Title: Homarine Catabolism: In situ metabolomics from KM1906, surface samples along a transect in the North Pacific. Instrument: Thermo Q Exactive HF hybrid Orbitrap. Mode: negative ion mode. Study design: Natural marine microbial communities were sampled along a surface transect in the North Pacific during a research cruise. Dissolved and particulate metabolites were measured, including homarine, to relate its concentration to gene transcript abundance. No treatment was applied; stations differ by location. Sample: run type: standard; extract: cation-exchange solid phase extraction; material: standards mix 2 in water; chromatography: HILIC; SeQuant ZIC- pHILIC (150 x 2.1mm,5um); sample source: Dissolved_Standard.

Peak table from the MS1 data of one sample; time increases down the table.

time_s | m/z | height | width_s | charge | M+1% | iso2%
511 | 257.212 | 8.4e4 | 26 | - | - | -
511 | 116.047 | 6.8e4 | 15 | - | - | -
512 | 134.046 | 1.8e5 | 5 | - | - | -
512 | 146.072 | 1.3e5 | 7 | - | - | -
512 | 132.867 | 1.3e5 | 17 | - | - | -
512 | 212.133 | 1.3e5 | 26 | - | - | -
512 | 474.286 | 9.1e4 | 8 | - | - | -
512 | 134.864 | 8.5e4 | 16 | - | - | -
512 | 249.977 | 8.4e4 | 42 | - | - | -
512 | 285.244 | 7.8e4 | 5 | - | - | -
512 | 137.023 | 5.9e4 | 18 | - | - | -
512 | 297.280 | 5.8e4 | 7 | - | - | -
513 | 96.959 | 3.2e5 | 141 | - | - | -
513 | 243.197 | 8.2e4 | 49 | - | - | -
514 | 348.870 | 7.6e4 | 13 | - | - | -
514 | 151.039 | 6.6e4 | 29 | - | - | -
514 | 169.098 | 6.5e4 | 25 | - | - | -
514 | 144.975 | 5.7e4 | 30 | - | - | -
515 | 145.051 | 3.3e5 | 4 | - | - | -
515 | 82.040 | 2.8e5 | 6 | - | - | -
515 | 92.024 | 2.7e5 | 4 | - | - | -
515 | 68.013 | 2.7e5 | 5 | - | - | -
515 | 120.056 | 2.2e5 | 5 | - | - | -
515 | 123.055 | 2.1e5 | 5 | - | - | -
515 | 105.045 | 1.9e5 | 5 | - | - | -
515 | 131.035 | 1.9e5 | 6 | - | - | -
515 | 121.051 | 1.7e5 | 5 | - | - | -
515 | 134.035 | 1.7e5 | 4 | - | - | -
515 | 130.040 | 1.7e5 | 5 | - | - | -
515 | 150.066 | 1.7e5 | 8 | - | - | -
515 | 118.040 | 1.7e5 | 7 | - | - | -
515 | 65.997 | 1.6e5 | 6 | - | - | -
515 | 136.051 | 1.6e5 | 6 | - | - | -
515 | 107.024 | 1.6e5 | 4 | - | - | -
515 | 148.051 | 1.5e5 | 12 | - | - | -
515 | 81.045 | 1.4e5 | 5 | - | - | -
515 | 134.894 | 1.4e5 | 17 | - | - | -
515 | 124.051 | 1.4e5 | 6 | - | - | -
515 | 147.067 | 1.4e5 | 5 | - | - | -
515 | 186.078 | 1.3e5 | 6 | - | - | -
515 | 163.061 | 1.3e5 | 7 | - | - | -
515 | 95.024 | 1.3e5 | 6 | - | - | -
515 | 122.035 | 1.2e5 | 7 | - | - | -
515 | 93.008 | 9.5e4 | 9 | - | - | -
515 | 164.035 | 8.5e4 | 43 | - | - | -
515 | 198.078 | 8.2e4 | 6 | - | - | -
515 | 99.019 | 7.8e4 | 9 | - | - | -
515 | 177.077 | 7.2e4 | 7 | - | - | -
515 | 125.035 | 6.7e4 | 18 | - | - | -
515 | 161.081 | 5.9e4 | 20 | - | - | -
516 | 112.998 | 7.4e4 | 24 | - | - | -
516 | 136.891 | 5.7e4 | 5 | - | - | -
516 | 176.843 | 5.6e4 | 6 | - | - | -
517 | 125.899 | 2.8e5 | 53 | - | - | -
517 | 206.163 | 6.7e4 | 26 | - | - | -
518 | 199.007 | 5.2e4 | 18 | - | - | -
518 | 115.039 | 1.4e5 | 15 | - | - | -
518 | 188.100 | 8.2e4 | 18 | - | - | -
519 | 111.005 | 6.3e4 | 15 | - | - | -
520 | 208.934 | 1.4e5 | 20 | - | - | -
520 | 162.959 | 1.0e5 | 34 | - | - | -
521 | 119.034 | 3.1e5 | 24 | - | - | -
521 | 72.992 | 2.5e5 | 205 | - | - | -
521 | 212.834 | 1.5e5 | 30 | - | - | -
521 | 134.046 | 5.7e4 | 16 | - | - | -
522 | 96.976 | 3.0e5 | 17 | - | - | -
522 | 127.896 | 1.5e5 | 25 | - | - | -
522 | 214.832 | 1.3e5 | 36 | - | - | -
522 | 212.019 | 1.1e5 | 8 | - | - | -
522 | 158.081 | 7.5e4 | 21 | - | - | -
522 | 210.931 | 7.5e4 | 18 | - | - | -
522 | 202.072 | 5.2e4 | 11 | - | - | -
523 | 215.082 | 6.4e4 | 16 | - | - | -
523 | 215.092 | 6.0e4 | 14 | - | - | -
524 | 122.967 | 1.1e5 | 31 | - | - | -
524 | 194.939 | 9.0e4 | 15 | - | - | -
524 | 116.079 | 6.3e4 | 14 | - | - | -
524 | 189.113 | 5.8e4 | 22 | - | - | -
525 | 61.001 | 2.3e5 | 5 | - | - | -
525 | 61.036 | 5.6e4 | 11 | - | - | -
526 | 284.082 | 1.1e5 | 16 | - | - | -
527 | 188.939 | 1.0e5 | 36 | - | - | -
527 | 155.946 | 7.0e4 | 31 | - | - | -
528 | 174.954 | 1.3e5 | 33 | - | - | -
528 | 258.921 | 6.7e4 | 35 | - | - | -
528 | 158.016 | 5.4e4 | 7 | - | - | -
529 | 232.924 | 1.7e5 | 38 | - | - | -
529 | 116.034 | 7.0e4 | 11 | - | - | -
529 | 192.911 | 6.3e4 | 4 | - | - | -
529 | 103.998 | 5.8e4 | 9 | - | - | -
529 | 109.040 | 3.9e5 | 5 | - | - | -
529 | 107.035 | 3.4e5 | 7 | - | - | -
529 | 132.056 | 3.2e5 | 6 | - | - | -
529 | 68.013 | 1.9e5 | 13 | - | - | -
529 | 145.051 | 1.5e5 | 5 | - | - | -
529 | 141.055 | 7.1e4 | 9 | - | - | -
529 | 124.051 | 5.2e4 | 6 | - | - | -
530 | 82.029 | 1.7e5 | 6 | - | - | -
530 | 173.957 | 1.5e5 | 32 | - | - | -
530 | 99.019 | 7.0e4 | 9 | - | - | -
530 | 97.065 | 6.6e4 | 15 | - | - | -
531 | 216.830 | 5.3e4 | 12 | - | - | -
532 | 117.928 | 2.2e5 | 106 | - | - | -
532 | 155.016 | 1.0e5 | 9 | - | - | -
533 | 114.547 | 9.8e4 | 16 | - | - | -
533 | 228.932 | 7.9e4 | 20 | - | - | -
533 | 196.903 | 5.9e4 | 39 | - | - | -
533 | 149.045 | 5.8e4 | 35 | - | - | -
533 | 122.024 | 5.6e4 | 6 | - | - | -
534 | 203.869 | 6.9e4 | 21 | - | - | -
534 | 215.128 | 6.4e4 | 22 | - | - | -
534 | 238.996 | 5.3e4 | 7 | - | - | -
535 | 91.029 | 3.3e5 | 6 | - | - | -
535 | 145.051 | 2.7e5 | 6 | - | - | -
535 | 82.040 | 2.4e5 | 8 | - | - | -
535 | 92.024 | 2.1e5 | 5 | - | - | -
535 | 123.055 | 1.7e5 | 10 | - | - | -
535 | 105.045 | 1.7e5 | 14 | - | - | -
535 | 142.086 | 1.6e5 | 16 | - | - | -
535 | 163.061 | 1.5e5 | 7 | - | - | -
535 | 121.051 | 1.4e5 | 10 | - | - | -
535 | 136.051 | 1.2e5 | 10 | - | - | -
535 | 130.040 | 1.2e5 | 13 | - | - | -
535 | 78.966 | 1.1e5 | 55 | - | - | -
535 | 281.964 | 9.6e4 | 17 | - | - | -
535 | 147.066 | 9.2e4 | 11 | - | - | -
535 | 177.077 | 8.6e4 | 9 | - | - | -
535 | 186.078 | 7.8e4 | 11 | - | - | -
535 | 107.024 | 7.8e4 | 11 | - | - | -
535 | 252.085 | 7.6e4 | 7 | - | - | -
535 | 111.019 | 6.8e4 | 54 | - | - | -
535 | 172.142 | 6.2e4 | 55 | - | - | -
535 | 283.630 | 6.0e4 | 45 | - | - | -
535 | 94.029 | 5.2e4 | 21 | - | - | -
536 | 65.013 | 2.2e5 | 6 | - | - | -
536 | 148.051 | 1.3e5 | 10 | - | - | -
536 | 131.035 | 9.8e4 | 12 | - | - | -
536 | 110.035 | 9.8e4 | 7 | - | - | -
536 | 335.969 | 6.1e4 | 7 | - | - | -
537 | 230.103 | 3.3e5 | 14 | - | - | -
537 | 117.055 | 1.7e5 | 19 | - | - | -
537 | 212.016 | 1.1e5 | 17 | - | - | -
537 | 238.128 | 5.4e4 | 5 | - | - | -
538 | 331.025 | 3.9e5 | 13 | - | - | -
538 | 175.999 | 3.4e5 | 21 | - | - | -
538 | 186.113 | 2.5e5 | 14 | - | - | -
538 | 61.115 | 1.5e5 | 11 | - | - | -
538 | 61.017 | 1.2e5 | 26 | - | - | -
538 | 376.111 | 1.1e5 | 17 | - | - | -
538 | 211.911 | 6.3e4 | 15 | - | - | -
538 | 93.017 | 6.2e4 | 50 | - | - | -
539 | 309.043 | 2.8e5 | 14 | - | - | -
539 | 405.961 | 1.7e5 | 20 | - | - | -
539 | 61.017 | 8.2e4 | 11 | - | - | -
539 | 173.984 | 8.2e4 | 14 | - | - | -
539 | 215.992 | 1.5e5 | 19 | - | - | -
539 | 155.017 | 1.2e5 | 13 | - | - | -
539 | 169.086 | 7.4e4 | 29 | - | - | -
540 | 353.007 | 7.7e4 | 10 | - | - | -
540 | 201.149 | 6.0e4 | 9 | - | - | -
540 | 205.867 | 5.7e4 | 7 | - | - | -
541 | 160.025 | 6.3e4 | 17 | - | - | -
541 | 123.985 | 5.3e4 | 19 | - | - | -
542 | 327.983 | 2.6e5 | 22 | - | - | -
542 | 257.212 | 6.2e4 | 32 | - | - | -
543 | 212.019 | 1.1e5 | 9 | - | - | -
543 | 118.926 | 8.1e4 | 85 | - | - | -
543 | 231.124 | 6.6e4 | 9 | - | - | -
543 | 224.878 | 6.2e4 | 11 | - | - | -
544 | 155.020 | 4.2e5 | 22 | - | - | -
544 | 437.110 | 2.1e5 | 13 | - | - | -
544 | 79.956 | 1.2e5 | 24 | - | - | -
544 | 203.129 | 5.8e4 | 14 | - | - | -
544 | 185.045 | 5.7e4 | 6 | - | - | -
545 | 61.001 | 2.2e5 | 6 | - | - | -
545 | 459.092 | 1.1e5 | 12 | - | - | -
545 | 192.911 | 6.7e4 | 11 | - | - | -
545 | 206.163 | 6.2e4 | 12 | - | - | -
545 | 81.045 | 6.0e4 | 7 | - | - | -
545 | 141.091 | 5.8e4 | 8 | - | - | -
545 | 233.103 | 5.6e4 | 12 | - | - | -
546 | 96.977 | 3.3e5 | 40 | - | - | -
546 | 235.953 | 1.2e5 | 36 | - | - | -
546 | 199.097 | 6.0e4 | 8 | - | - | -
547 | 565.176 | 9.5e4 | 11 | - | - | -
547 | 366.067 | 7.9e4 | 15 | - | - | -
547 | 134.046 | 5.9e4 | 9 | - | - | -
549 | 304.067 | 3.1e5 | 17 | - | - | -
549 | 227.038 | 9.4e4 | 8 | - | - | -
549 | 116.079 | 6.4e4 | 12 | - | - | -
550 | 61.001 | 3.0e5 | 77 | - | - | -
550 | 212.132 | 1.1e5 | 106 | - | - | -
550 | 196.866 | 8.4e4 | 113 | - | - | -
550 | 96.969 | 5.4e4 | 17 | - | - | -
551 | 132.056 | 4.2e5 | 4 | - | - | -
551 | 120.056 | 1.8e5 | 4 | - | - | -
551 | 105.045 | 1.5e5 | 14 | - | - | -
551 | 186.078 | 1.4e5 | 4 | - | - | -
551 | 147.066 | 5.7e4 | 8 | - | - | -
551 | 125.096 | 5.7e4 | 13 | - | - | -
